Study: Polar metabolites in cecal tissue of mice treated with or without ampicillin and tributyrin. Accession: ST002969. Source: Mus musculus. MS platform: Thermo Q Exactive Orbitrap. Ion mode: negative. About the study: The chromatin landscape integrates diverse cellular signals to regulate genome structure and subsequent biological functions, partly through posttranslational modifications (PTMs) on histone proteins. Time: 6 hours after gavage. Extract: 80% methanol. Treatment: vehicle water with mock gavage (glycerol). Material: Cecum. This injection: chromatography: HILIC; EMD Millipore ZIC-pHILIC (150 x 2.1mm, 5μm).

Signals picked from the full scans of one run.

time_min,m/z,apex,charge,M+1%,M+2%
2.62,571.268,3.4e4,-,-,-
2.65,199.044,2.0e5,-,-,-
2.65,187.134,1.9e5,-,-,-
2.65,130.041,1.6e5,-,-,-
2.65,187.007,1.6e5,-,-,-
2.65,118.041,1.5e5,-,-,-
2.65,131.037,1.1e5,-,-,-
2.65,108.057,1.1e5,-,-,-
2.65,243.197,9.9e4,-,-,-
2.65,240.994,9.3e4,-,-,-
2.65,71.014,8.7e4,-,-,-
2.65,108.020,8.7e4,-,-,-
2.65,273.134,6.8e4,-,-,-
2.65,164.978,6.1e4,-,-,-
2.65,172.063,4.3e4,-,-,-
2.65,167.108,3.8e4,-,-,-
2.65,773.582,2.1e5,1,25,-
2.65,662.440,4.9e4,-,-,-
2.65,698.295,4.6e4,-,-,-
2.65,618.479,4.0e4,-,-,-
2.65,634.409,3.6e4,-,-,-
2.68,121.030,1.7e5,-,-,-
2.68,87.045,1.1e5,-,-,-
2.68,135.045,1.0e5,-,-,-
2.68,152.035,8.0e4,-,-,-
2.68,107.038,5.7e4,-,-,-
2.68,135.068,5.2e4,-,-,-
2.68,123.020,4.6e4,-,-,-
2.68,213.090,3.7e4,-,-,-
2.68,223.134,3.3e4,-,-,-
2.68,855.659,3.1e5,-,-,-
2.68,642.488,1.4e5,-,-,-
2.68,873.671,8.5e4,-,-,-
2.68,459.349,7.5e4,-,-,-
2.68,688.548,6.9e4,-,-,-
2.68,481.354,6.5e4,-,-,-
2.68,844.607,5.4e4,-,-,-
2.68,500.311,4.3e4,-,-,-
2.68,644.501,4.3e4,-,-,-
2.68,585.329,3.9e4,-,-,-
2.68,463.256,3.5e4,-,-,-
2.71,274.124,1.0e5,-,-,-
2.71,136.017,6.4e4,-,-,-
2.71,307.192,4.7e4,-,-,-
2.71,141.019,3.3e4,-,-,-
2.71,857.675,2.8e5,-,-,-
2.71,746.555,2.6e5,-,-,-
2.71,734.555,1.0e5,-,-,-
2.71,794.500,9.2e4,-,-,-
2.71,529.283,5.9e4,-,-,-
2.71,469.365,5.1e4,-,-,-
2.74,143.071,2.8e5,-,-,-
2.74,270.117,2.1e5,1,22,-
2.74,155.108,1.9e5,-,-,-
2.74,144.992,1.1e5,-,-,-
2.74,338.197,4.8e4,-,-,-
2.74,302.143,3.6e4,-,-,-
2.74,94.995,3.6e4,-,-,-
2.74,775.598,3.7e5,1,39,-
2.74,761.548,1.8e5,1,31,-
2.74,791.598,1.8e5,-,-,-
2.74,687.545,1.7e5,-,-,-
2.74,461.364,8.7e4,-,-,-
2.74,867.558,7.3e4,-,-,-
2.74,666.400,6.6e4,-,-,-
2.74,701.562,6.5e4,-,-,-
2.74,614.455,5.4e4,-,-,-
2.74,712.493,3.7e4,-,-,-
2.77,144.046,3.8e5,-,-,-
2.77,169.087,2.1e5,-,-,-
2.77,147.068,1.1e5,-,-,-
2.77,122.036,1.0e5,-,-,-
2.77,239.140,8.7e4,-,-,-
2.77,186.078,8.6e4,-,-,-
2.77,146.072,6.1e4,-,-,-
2.77,323.186,6.1e4,-,-,-
2.77,225.008,5.8e4,-,-,-
2.77,161.083,5.2e4,-,-,-
2.77,177.078,4.1e4,-,-,-
2.77,134.895,4.1e4,-,-,-
2.77,137.941,3.4e4,-,-,-
2.77,505.354,2.4e5,-,-,-
2.77,719.536,2.2e5,1,35,-
2.77,733.549,2.1e5,-,-,-
2.77,528.273,1.7e5,-,-,-
2.77,643.492,8.6e4,-,-,-
2.77,735.531,8.2e4,-,-,-
2.77,441.322,5.7e4,-,-,-
2.80,110.036,3.9e5,-,-,-
2.80,187.098,3.1e5,-,-,-
2.80,65.998,2.4e5,-,-,-
2.80,134.036,1.9e5,-,-,-
2.80,258.117,1.6e5,-,-,-
2.80,375.290,1.6e5,-,-,-
2.80,124.052,1.3e5,-,-,-
2.80,421.296,1.2e5,-,-,-
2.80,177.092,7.2e4,-,-,-
2.80,90.010,6.3e4,-,-,-
2.80,146.025,6.2e4,-,-,-
2.80,197.118,6.1e4,-,-,-
